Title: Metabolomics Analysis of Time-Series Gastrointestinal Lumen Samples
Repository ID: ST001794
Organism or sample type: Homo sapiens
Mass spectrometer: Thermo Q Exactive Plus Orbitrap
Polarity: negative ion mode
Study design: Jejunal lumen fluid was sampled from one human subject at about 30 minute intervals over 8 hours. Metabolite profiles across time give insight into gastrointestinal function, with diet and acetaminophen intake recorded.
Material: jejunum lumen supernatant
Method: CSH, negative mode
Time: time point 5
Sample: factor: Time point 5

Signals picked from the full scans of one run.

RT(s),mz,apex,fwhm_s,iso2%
341,599.499,2.3e5,4,-
341,232.978,1.9e5,21,-
341,233.923,1.6e5,11,-
341,536.503,1.2e5,2,-
341,264.016,1.1e5,10,-
341,777.563,1.0e5,3,-
342,234.920,2.5e5,24,-
342,286.911,3.8e5,21,-
342,212.926,3.9e5,7,-
342,211.226,3.1e5,5,-
343,292.945,9.6e4,7,-
343,212.096,2.5e5,25,-
343,268.900,1.2e5,2,-
344,409.243,1.1e5,5,-
344,226.054,9.1e4,8,-
344,214.012,8.6e4,19,-
345,201.024,9.3e4,21,-
345,445.220,3.4e5,13,43
345,830.590,3.0e5,4,-
345,469.264,2.9e5,16,-
345,831.593,2.9e5,2,-
345,483.326,2.2e5,5,-
345,439.282,2.0e5,3,-
345,213.089,1.8e5,4,-
345,926.608,1.7e5,3,-
345,213.021,1.6e5,9,-
345,370.243,1.6e5,4,-
345,508.348,1.4e5,5,-
345,507.373,1.4e5,2,-
345,912.592,1.4e5,2,-
345,175.952,1.1e5,2,-
346,127.000,8.2e5,2,-
346,137.026,1.9e5,5,-
346,212.013,5.9e5,2,-
346,135.034,2.4e5,17,-
346,394.261,2.0e5,10,-
346,269.248,1.0e5,5,-
347,210.930,4.0e5,23,-
347,196.024,1.2e5,14,-
347,215.081,1.2e5,5,-
347,114.935,1.1e5,7,-
348,325.183,1.7e5,22,-
349,358.945,1.1e5,3,-
349,366.992,1.1e5,3,-
349,212.099,2.0e5,6,-
349,626.335,1.8e5,2,-
349,370.867,1.0e5,3,-
349,142.040,9.5e4,4,-
349,344.978,9.8e4,2,-
350,213.089,1.7e5,4,-
350,215.081,7.5e4,6,-
350,212.048,1.9e5,18,-
350,254.960,1.8e5,11,-
352,300.911,9.6e4,9,-
352,279.232,1.0e5,4,-
352,310.901,1.7e5,9,-
353,906.632,1.6e5,4,-
353,116.971,1.5e5,13,-
353,292.890,1.9e5,21,-
353,404.896,9.6e4,9,-
353,156.979,9.8e4,6,-
353,486.899,8.5e4,21,-
354,268.900,1.0e5,8,-
354,212.099,1.9e5,4,-
354,116.927,1.4e5,3,-
354,171.101,1.2e5,4,-
355,395.388,7.4e5,4,-
355,208.934,6.7e5,22,-
355,212.052,3.1e5,8,-
355,571.496,2.7e5,4,37
355,574.495,1.9e5,3,-
355,439.282,1.3e5,4,-
355,832.606,1.3e5,3,-
355,598.515,7.2e4,4,-
355,870.621,3.1e5,4,-
355,595.540,1.4e5,3,-
355,330.999,9.9e4,8,-
355,215.081,7.7e4,5,-
355,211.226,2.7e5,8,-
355,213.089,1.6e5,4,-
355,297.997,1.5e5,14,-
355,447.217,1.4e5,3,-
356,146.964,9.5e4,6,-
357,414.886,1.3e5,10,-
357,288.908,2.4e5,21,-
357,445.353,1.3e5,4,-
357,240.945,1.3e5,5,-
357,359.152,1.0e5,9,-
357,297.152,9.4e4,1,-
357,374.893,9.4e4,9,-
358,213.019,1.7e5,16,-
358,651.474,1.3e5,2,-
358,269.088,9.0e4,8,-
358,649.503,1.1e5,2,-
358,116.024,9.7e4,5,-
359,276.991,1.5e5,6,-
359,508.348,1.3e5,4,-
359,279.232,1.1e5,5,-
359,464.917,9.8e4,12,-
360,215.009,2.0e5,8,-
360,218.005,1.1e5,15,-
360,137.026,1.3e5,6,-
360,400.870,6.8e4,9,-
361,143.106,3.1e5,29,-
361,256.235,1.7e5,5,-
361,344.978,1.2e5,5,-
361,434.337,1.1e5,9,-
361,215.081,1.1e5,5,-
361,379.267,9.6e4,6,-
361,449.311,3.9e5,6,-
361,675.519,2.6e5,6,-
361,593.524,2.5e5,3,-
361,213.089,1.8e5,7,-
361,143.020,1.3e5,2,-
361,276.942,1.2e5,2,-
361,378.275,4.6e5,7,-
361,590.499,3.8e5,4,-
361,710.502,3.0e5,5,-
361,152.635,2.3e5,3,-
361,230.048,1.9e5,6,-
361,284.267,1.5e5,3,-
361,152.639,1.4e5,3,-
361,382.914,1.4e5,6,-
361,146.624,1.3e5,5,-
361,533.405,7.5e4,5,-
361,146.627,7.0e4,4,-
362,281.248,1.8e5,6,-
362,148.112,1.7e5,3,-
362,624.519,1.4e5,4,-
362,152.886,7.5e4,3,-
362,615.521,2.2e5,4,-
362,316.103,2.2e5,3,-
362,393.283,2.1e5,8,-
362,212.100,1.9e5,2,-
362,394.261,1.4e5,4,-
362,634.551,1.1e5,5,-
362,391.272,8.3e4,15,-
363,464.329,4.2e5,6,-
363,344.134,2.6e5,6,-
363,212.096,2.5e5,9,-
363,393.294,1.5e5,4,-
363,344.929,1.3e5,5,-
363,419.318,2.6e5,7,-
363,298.129,2.3e5,7,-
363,450.314,1.8e5,5,-
363,676.523,1.4e5,2,-
363,256.082,1.2e5,5,-
363,135.034,2.3e5,11,-
363,215.081,1.1e5,4,-
363,269.248,6.8e4,24,-
364,465.466,2.2e5,12,-
364,396.929,1.4e5,5,-
364,287.993,1.0e5,7,-
365,358.994,1.7e5,17,-
366,501.430,2.0e5,4,-
366,336.963,9.6e4,18,-
367,297.996,1.5e5,4,-
367,211.224,2.2e5,2,-
367,116.971,1.9e5,11,-
368,215.081,1.1e5,3,-
368,455.012,1.0e5,3,-
369,213.089,1.7e5,4,-
369,316.983,1.1e5,4,-
369,284.989,9.3e4,29,-
369,213.135,1.5e5,4,-
369,137.026,1.1e5,3,-
370,201.024,9.5e4,4,-
371,409.404,9.5e4,4,-
371,212.048,1.4e5,4,-
372,292.890,2.0e5,14,-
372,236.970,1.2e5,3,-
372,135.034,2.1e5,4,-
373,212.133,8.4e5,1,-
373,150.054,2.3e5,25,-
373,215.081,8.3e4,10,-
373,140.984,9.3e4,3,-
373,814.639,1.7e5,5,-
373,418.912,1.1e5,3,-
373,344.978,9.9e4,2,-
374,127.000,8.6e5,2,-
374,310.901,1.7e5,11,-
374,501.430,1.3e5,4,-
374,212.048,2.1e5,2,-
374,213.089,1.6e5,3,-
374,212.103,1.4e5,3,-
374,850.616,1.7e5,9,-
374,213.133,1.7e5,10,-
374,409.243,9.6e4,3,-
375,197.047,1.6e5,9,-
375,138.018,1.0e5,8,-
375,212.926,2.7e5,4,-
375,212.096,2.2e5,8,-
375,316.983,1.0e5,4,-
376,846.621,5.3e5,4,-
376,156.942,2.1e5,7,-
376,447.217,1.5e5,7,-
376,851.620,1.1e5,3,-
376,446.223,9.7e4,6,-
376,268.900,9.6e4,3,-
376,135.034,2.2e5,2,-
